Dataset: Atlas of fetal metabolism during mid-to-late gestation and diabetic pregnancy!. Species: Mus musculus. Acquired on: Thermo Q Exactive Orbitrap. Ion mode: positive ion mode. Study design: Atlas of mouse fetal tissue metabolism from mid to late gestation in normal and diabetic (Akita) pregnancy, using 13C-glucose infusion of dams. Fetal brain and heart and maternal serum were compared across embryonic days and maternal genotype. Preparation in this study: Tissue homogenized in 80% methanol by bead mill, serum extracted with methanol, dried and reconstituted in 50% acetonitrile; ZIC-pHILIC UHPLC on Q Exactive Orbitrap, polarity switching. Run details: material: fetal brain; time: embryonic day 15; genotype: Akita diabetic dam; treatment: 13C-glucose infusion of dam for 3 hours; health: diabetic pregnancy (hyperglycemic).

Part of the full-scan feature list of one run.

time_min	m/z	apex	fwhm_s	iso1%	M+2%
22.86	408.3666	1.2e4	16	-	-
22.86	287.2206	1.2e4	30	-	-
22.86	380.2988	1.0e4	13	-	-
22.86	452.3925	9.5e3	16	-	-
22.86	311.9433	8.7e3	158	-	-
22.86	115.0752	7.8e3	228	-	-
22.91	149.0228	1.6e5	23	9	-
22.91	290.2676	1.5e5	23	19	-
22.91	432.2360	1.1e5	23	26	-
22.91	447.9124	9.9e4	20	10	84
22.91	278.2101	8.1e4	20	18	-
22.91	430.8860	8.0e4	20	-	-
22.91	415.2094	7.6e4	20	23	-
22.91	432.8831	6.7e4	20	-	-
22.91	445.9156	5.4e4	20	-	-
22.91	212.1308	5.4e4	16	-	-
22.91	205.0852	5.3e4	23	-	-
22.91	329.0035	5.2e4	26	-	-
22.91	327.0065	5.1e4	26	-	-
22.91	330.1684	4.6e4	23	20	-
22.91	428.8891	4.3e4	16	-	-
22.91	332.2778	4.1e4	20	-	-
22.91	295.2366	3.8e4	20	-	-
22.91	315.2514	3.7e4	20	-	-
22.91	215.0932	3.7e4	210	-	-
22.91	406.2204	3.3e4	26	29	-
22.91	258.2415	3.3e4	20	-	-
22.91	451.9066	3.3e4	20	-	-
22.91	318.2987	3.1e4	20	-	-
22.91	244.2259	3.0e4	20	-	-
22.91	423.2470	2.8e4	23	-	-
22.91	288.2519	2.7e4	23	-	-
22.91	256.2259	2.5e4	26	-	-
22.91	330.2157	2.4e4	26	-	-
22.91	353.2645	2.4e4	20	-	-
22.91	212.0723	2.3e4	51	-	-
22.91	222.1480	2.3e4	20	-	-
22.91	196.0797	2.3e4	214	-	-
22.91	313.1885	2.2e4	20	-	-
22.91	267.2052	2.2e4	20	-	-
22.91	186.1482	2.2e4	40	-	-
22.91	353.2053	2.2e4	23	-	-
22.91	212.1077	2.1e4	241	-	-
22.91	381.2955	2.0e4	20	-	-
22.91	216.1950	1.8e4	26	-	-
22.91	438.3767	1.8e4	30	-	-
22.91	193.1580	1.7e4	23	-	-
22.91	316.2831	1.7e4	23	-	-
22.91	226.1789	1.7e4	23	-	-
22.91	331.0006	1.6e4	23	-	-
22.91	262.2366	1.6e4	23	-	-
22.91	350.3246	1.6e4	23	-	-
22.91	336.3245	1.6e4	16	-	-
22.91	310.1995	1.5e4	23	-	-
22.91	122.0809	1.5e4	50	-	-
22.91	255.2309	1.5e4	30	-	-
22.91	246.1952	1.4e4	13	-	-
22.91	161.0955	1.4e4	23	-	-
22.91	213.1840	1.4e4	23	-	-
22.91	376.3401	1.4e4	16	-	-
22.91	230.2103	1.4e4	20	-	-
22.91	373.9433	1.4e4	165	-	-
22.91	286.1999	1.4e4	30	-	-
22.91	232.1897	1.3e4	16	-	-
22.91	91.0539	1.3e4	26	-	-
22.91	370.9803	1.3e4	44	-	-
22.91	240.1949	1.3e4	20	-	-
22.91	170.1534	1.2e4	37	-	-
22.91	265.1899	1.2e4	13	-	-
22.91	541.0410	1.1e4	20	-	-
22.91	453.9008	1.1e4	148	-	-
22.91	294.2050	1.1e4	16	-	-
22.91	283.2618	1.1e4	16	-	-
22.91	163.0747	1.1e4	23	-	-
22.91	267.1706	1.0e4	13	-	-
22.91	285.2158	1.0e4	13	-	-
22.91	316.1868	1.0e4	13	-	-
22.91	241.2153	1.0e4	16	-	-
22.91	270.2415	9.7e3	16	-	-
22.91	239.1274	9.5e3	13	-	-
22.91	251.1266	9.1e3	16	-	-
22.91	364.3402	9.0e3	16	-	-
22.91	238.1541	8.1e3	33	-	-
22.91	204.1588	7.4e3	68	-	-
22.91	344.0330	7.3e3	26	-	-
22.97	400.2423	2.2e5	26	18	-
22.97	338.3400	1.6e5	16	26	-
22.97	238.1791	1.1e5	20	15	-
22.97	314.1452	9.7e4	26	12	-
22.97	117.0697	9.6e4	23	14	-
22.97	383.2157	9.2e4	26	21	-
22.97	250.1791	9.2e4	23	18	-
22.97	158.1534	7.5e4	23	-	-
22.97	212.0128	5.5e4	36	-	-
22.97	200.2002	4.6e4	20	-	-
22.97	272.2571	4.6e4	20	-	-
22.97	405.1977	4.6e4	26	25	-
22.97	190.0491	4.3e4	26	-	-
22.97	220.1686	3.8e4	20	-	-
22.97	200.1638	3.7e4	26	-	-
22.97	172.1689	3.7e4	23	-	-
22.97	186.1846	3.7e4	20	-	-
22.97	214.1793	3.5e4	23	-	-
22.97	223.0955	3.3e4	26	-	-
22.97	224.2000	3.2e4	20	-	-
22.97	300.2882	3.2e4	23	-	-
22.97	680.4770	3.0e4	16	-	-
22.97	227.2109	2.8e4	26	-	-
22.97	231.1154	2.8e4	30	-	-
22.97	434.8799	2.8e4	16	-	-
22.97	370.2318	2.7e4	26	-	-
22.97	211.1686	2.6e4	23	-	-
22.97	297.1583	2.5e4	23	-	-
22.97	214.2157	2.5e4	16	-	-
22.97	86.0603	2.3e4	186	-	-
22.97	261.1584	2.1e4	26	-	-
22.97	355.3663	2.0e4	16	-	-
22.97	177.1266	1.9e4	23	-	-
22.97	171.1371	1.8e4	37	-	-
22.97	241.0847	1.8e4	20	-	-
22.97	219.0979	1.8e4	20	-	-
22.97	198.1847	1.7e4	20	-	-
22.97	396.9141	1.7e4	48	-	-
22.97	227.1994	1.7e4	23	-	-
22.97	174.1483	1.6e4	23	-	-
22.97	166.0857	1.6e4	30	-	-
22.97	162.1118	1.6e4	30	-	-
22.97	335.1558	1.6e4	26	-	-
22.97	257.2209	1.5e4	23	-	-
22.97	156.1378	1.5e4	30	-	-
22.97	95.0605	1.5e4	65	-	-
22.97	545.9966	1.5e4	26	-	-
22.97	249.1843	1.5e4	26	-	-
22.97	284.1953	1.4e4	44	-	-
22.97	182.1168	1.4e4	26	-	-
22.97	242.2103	1.4e4	23	-	-
22.97	268.1893	1.4e4	13	-	-
22.97	251.1745	1.3e4	16	-	-
22.97	168.1376	1.3e4	27	-	-
22.97	313.9817	1.3e4	54	-	-
22.97	243.1366	1.3e4	36	-	-
22.97	348.3090	1.2e4	13	-	-
22.97	253.1898	1.2e4	13	-	-
22.97	269.1843	1.2e4	13	-	-
22.97	201.1843	1.2e4	20	-	-
22.97	270.2781	1.1e4	16	-	-
22.97	327.0762	1.1e4	16	-	-
22.97	223.1681	1.1e4	20	-	-
22.97	221.0162	1.0e4	33	-	-
22.97	135.1164	9.8e3	24	-	-
22.97	188.1639	9.6e3	26	-	-
22.97	119.0853	8.0e3	31	-	-
23.03	249.1950	1.4e5	20	15	-
23.03	256.2623	9.9e4	16	19	-
23.03	236.0726	6.4e4	26	-	-
23.03	210.1846	5.6e4	20	-	-
23.03	188.9569	4.2e4	24	-	-
23.03	190.9566	4.0e4	24	-	-
23.03	151.0860	3.4e4	23	-	-
23.03	181.1328	3.2e4	20	-	-
23.03	180.1012	2.7e4	27	-	-
23.03	225.1950	2.4e4	26	-	-
23.03	284.2935	2.0e4	20	-	-
23.03	194.1533	1.9e4	20	-	-
23.03	223.1795	1.9e4	16	-	-
23.03	400.8858	1.9e4	30	-	-
23.03	219.0464	1.8e4	13	-	-
23.03	433.3552	1.5e4	17	-	-
23.03	212.1356	1.5e4	30	-	-
23.03	162.0907	1.5e4	24	-	-
23.03	230.1166	1.5e4	27	-	-
23.03	144.1378	1.5e4	26	-	-
23.03	226.1215	1.5e4	17	-	-
23.03	184.1326	1.3e4	37	-	-
23.03	154.1220	1.2e4	30	-	-
23.03	247.1792	1.2e4	13	-	-
23.03	222.1841	1.2e4	13	-	-
23.03	179.1060	1.1e4	26	-	-
23.03	179.1171	1.0e4	28	-	-
23.03	166.1221	8.5e3	24	-	-
23.08	220.1322	1.0e5	20	14	-
23.08	169.1329	6.5e4	30	-	-
23.08	236.1999	2.0e4	13	-	-
23.08	250.9865	1.7e4	17	-	-
23.08	181.1691	1.7e4	14	-	-
23.08	391.9584	1.6e4	193	-	-
23.08	195.1123	9.6e3	28	-	-
23.13	202.1219	9.0e4	17	12	-
23.13	158.0958	2.8e4	20	-	-
23.13	195.1849	1.8e4	14	-	-
23.13	132.0763	1.7e4	124	-	-
23.13	147.0758	1.5e4	113	-	-
23.13	313.3195	9.3e3	17	-	-
23.13	250.1901	8.8e3	17	-	-
23.13	219.1482	8.2e3	64	-	-
23.13	142.0259	6.6e3	97	-	-
23.13	369.3820	6.4e3	14	-	-
23.19	246.2416	2.2e5	21	14	-
23.19	218.2105	7.2e4	21	13	-
23.19	226.1582	1.8e4	14	-	-
23.19	144.0803	1.5e4	17	-	-
23.19	614.5686	9.1e3	32	-	-
23.19	285.2885	6.1e3	14	-	-
23.25	122.0598	5.2e4	28	-	-
23.25	184.1689	1.8e4	38	-	-
23.31	138.0657	1.6e4	48	-	-
23.31	198.0544	7.7e3	14	-	-
23.31	258.2779	4.7e3	39	-	-
23.31	240.0469	4.6e3	29	-	-
23.31	141.0653	3.6e3	36	-	-
23.37	186.9517	1.2e4	150	-	-
23.37	147.0547	5.9e3	18	-	-
23.37	152.0699	3.6e3	25	-	-
23.43	148.0598	1.8e4	194	-	-
23.43	136.1116	6.8e3	36	-	-
23.43	217.0810	6.0e3	233	-	-
23.43	212.0683	4.7e3	28	-	-
23.43	166.9653	3.5e3	36	-	-
23.49	212.1770	2.9e4	21	-	-
23.49	169.0012	1.2e4	115	-	-
23.49	164.9699	9.3e3	118	-	-
23.49	295.9712	6.8e3	155	-	-
23.49	642.5999	4.5e3	22	-	-
23.49	190.1431	3.9e3	40	-	-
23.49	104.0988	3.8e3	25	-	-
23.49	103.0866	3.6e3	32	-	-
23.49	178.1218	3.4e3	18	-	-
23.55	212.0098	1.6e4	54	-	-
23.55	270.3139	7.6e3	43	-	-
23.55	151.0319	6.0e3	25	-	-
23.55	366.0719	3.4e3	40	-	-
23.61	180.9809	1.6e4	136	-	-
23.61	181.9963	9.5e3	122	-	-
23.61	298.3452	6.1e3	47	-	-
23.61	181.0137	4.7e3	69	-	-
23.61	134.0443	3.5e3	14	-	-
23.67	210.0275	1.2e4	115	-	-
23.67	212.0237	5.5e3	101	-	-
23.67	216.9783	4.9e3	80	-	-
23.73	178.9855	4.3e4	137	-	-
23.73	207.0167	1.2e4	134	-	-
23.79	242.2829	2.3e4	54	18	-
23.79	200.9673	1.9e4	144	-	-
23.79	331.1843	3.3e3	36	-	-
23.85	193.0011	8.3e4	137	7	41
23.85	214.2518	1.8e4	68	-	-
23.85	214.9826	1.3e4	154	-	-
23.85	202.9627	7.0e3	123	-	-
23.85	170.9967	4.4e3	83	-	-
23.85	361.2102	3.8e3	87	-	-
23.91	198.0074	5.7e3	112	-	-
23.91	171.1038	3.9e3	62	-	-
23.91	91.0544	3.5e3	33	-	-
23.97	196.0120	1.3e4	133	-	-
23.97	209.0119	4.5e3	87	-	-
23.97	183.0168	3.9e3	43	-	-
24.03	230.1295	5.1e3	40	-	-
24.03	196.9942	4.4e3	76	-	-
24.03	241.2151	3.9e3	29	-	-
24.03	240.1347	3.3e3	25	-	-
24.09	218.1093	3.7e3	83	-	-
24.15	154.9895	8.1e3	29	-	-
24.15	156.9899	3.6e3	43	-	-
24.21	194.1531	1.1e4	54	-	-
24.21	244.2621	4.8e3	40	-	-
24.21	209.1526	4.1e3	120	-	-
24.21	179.1058	3.7e3	62	-	-
24.21	199.1319	3.7e3	98	-	-
24.27	241.1784	3.6e3	44	-	-
24.40	223.1679	4.4e3	130	-	-
24.40	245.2096	4.1e3	62	-	-
24.40	209.1933	4.0e3	119	-	-
24.46	331.1714	3.6e3	65	-	-
24.46	495.9316	3.1e3	36	-	-
24.51	324.1423	4.6e3	224	-	-
24.51	421.3196	4.2e3	141	-	-
24.51	139.0860	3.4e3	29	-	-
24.51	201.1476	3.4e3	51	-	-
24.58	239.2358	4.8e3	83	-	-
24.58	225.1835	3.6e3	44	-	-
24.58	240.1346	3.5e3	40	-	-
24.58	323.1681	3.5e3	29	-	-
24.64	452.3922	4.2e3	119	-	-
24.64	237.1845	3.7e3	29	-	-
24.64	171.0870	3.7e3	25	-	-
24.64	251.1263	3.7e3	69	-	-
24.64	380.3349	3.6e3	22	-	-
24.64	161.1165	3.6e3	40	-	-
24.64	218.2107	3.5e3	25	-	-
24.69	344.0325	4.1e3	33	-	-
24.69	346.0298	4.0e3	22	-	-
24.69	327.0762	3.9e3	18	-	-
24.69	209.0595	3.5e3	22	-	-
24.76	199.0959	3.7e3	47	-	-
24.82	247.2254	3.8e3	43	-	-
24.88	185.1276	3.4e3	18	-	-
24.94	138.0908	4.1e3	98	-	-
25.00	258.2778	6.2e3	62	-	-
25.00	191.1270	4.1e3	166	-	-
25.00	300.9266	4.0e3	33	-	-
25.00	299.1584	3.9e3	33	-	-
25.06	164.1357	4.2e3	173	-	-
25.06	344.2252	3.9e3	69	-	-
25.06	202.1219	3.7e3	51	-	-
25.12	152.0699	3.6e3	73	-	-
25.18	212.1739	2.6e4	26	-	-
25.18	267.1699	3.8e3	29	-	-
25.18	364.3401	3.8e3	18	-	-
25.18	538.0097	3.5e3	26	-	-
25.24	409.2423	7.6e3	226	-	-
25.24	242.1378	4.4e3	43	-	-
25.24	294.1318	4.2e3	95	-	-
25.24	361.1736	3.9e3	62	-	-
25.24	385.1448	3.6e3	76	-	-
25.30	243.1941	4.5e3	173	-	-
25.30	260.1478	3.8e3	36	-	-
25.36	171.1018	4.8e3	33	-	-
25.42	230.2468	5.6e4	43	15	-
25.42	171.1197	7.7e3	159	-	-
25.42	341.2163	5.2e3	156	-	-
25.42	241.1783	4.2e3	43	-	-
25.42	201.1477	4.1e3	29	-	-
25.42	253.1466	3.9e3	21	-	-
25.42	139.0748	3.7e3	134	-	-
25.42	380.3349	3.6e3	43	-	-
25.48	159.1485	8.4e3	228	-	-
25.48	171.1055	7.1e3	82	-	-
25.48	171.1039	6.1e3	143	-	-
25.48	366.2086	4.3e3	229	-	-
25.48	148.0962	4.2e3	53	-	-
25.48	280.1528	4.1e3	151	-	-
25.54	194.1532	1.1e4	61	-	-
25.54	230.1296	5.2e3	40	-	-
25.54	268.1023	4.1e3	57	-	-
25.54	193.1426	3.8e3	155	-	-
25.60	142.0259	4.4e3	35	-	-
25.60	254.1486	4.3e3	51	-	-
25.60	238.1985	4.3e3	32	-	-
25.60	113.0596	3.7e3	22	-	-
25.66	212.0901	5.4e4	36	-	-
25.66	304.2983	1.3e4	53	-	-
25.66	239.1277	5.6e3	201	-	-
25.66	422.1822	4.7e3	86	-	-
25.66	140.0700	4.3e3	83	-	-
25.66	410.1822	4.2e3	65	-	-
25.66	174.1481	3.9e3	21	-	-
25.66	139.0860	3.9e3	21	-	-
25.66	294.1319	3.9e3	67	-	-
25.72	171.0871	1.1e4	61	-	-
25.72	343.2037	5.0e3	65	-	-
25.72	231.1578	4.6e3	137	-	-
25.72	190.1155	4.6e3	64	-	-
25.72	241.2152	4.2e3	80	-	-
25.72	309.1792	4.2e3	212	-	-
25.72	171.1237	4.1e3	64	-	-
25.72	194.1283	4.1e3	71	-	-
25.78	119.0853	4.4e3	169	-	-
25.78	152.0699	3.7e3	46	-	-
25.78	204.0857	3.3e3	21	-	-
25.84	161.1166	4.4e3	75	-	-
25.84	300.9267	3.7e3	28	-	-
25.90	212.1299	2.7e4	28	-	-
25.90	202.2156	2.2e4	42	-	-
25.90	154.9896	9.8e3	18	-	-
25.90	460.0323	3.5e3	57	-	-
25.90	155.0808	3.3e3	32	-	-
25.96	327.0761	5.0e3	63	-	-
26.02	215.1566	4.4e3	191	-	-
26.02	251.1263	4.4e3	135	-	-
26.07	490.9777	6.6e3	42	-	-
26.07	104.0821	4.9e3	46	-	-
26.07	141.0652	4.8e3	120	-	-
26.07	205.1175	3.5e3	28	-	-
26.13	212.0628	2.8e4	39	-	-
26.13	171.1734	8.2e3	28	-	-
26.19	171.1197	7.3e3	35	-	-
26.19	138.0544	4.0e3	88	-	-
26.25	212.1360	9.8e3	32	-	-
26.25	228.2674	7.4e3	89	-	-
26.25	180.0436	4.3e3	25	-	-
26.25	468.3869	4.3e3	158	-	-
26.25	209.0591	3.8e3	39	-	-
26.31	212.1742	3.1e4	46	-	-
26.31	212.0095	1.7e4	25	-	-
26.31	218.1094	4.7e3	145	-	-
26.31	157.1330	4.3e3	110	-	-
26.31	331.1844	3.7e3	42	-	-
26.37	399.2105	5.2e3	267	-	-
26.37	104.0990	4.7e3	86	-	-
26.42	212.0595	3.7e4	21	-	-
26.42	212.1309	2.0e4	10	-	-
26.42	212.1143	8.9e3	49	-	-
26.42	319.1646	4.8e3	183	-	-
26.42	213.1948	4.5e3	50	-	-
26.42	223.1679	4.5e3	42	-	-
26.42	140.0700	4.1e3	70	-	-
26.42	149.0593	3.8e3	14	-	-
26.42	210.0710	3.7e3	21	-	-
26.48	200.2363	8.0e3	103	-	-
26.48	240.1346	3.7e3	32	-	-
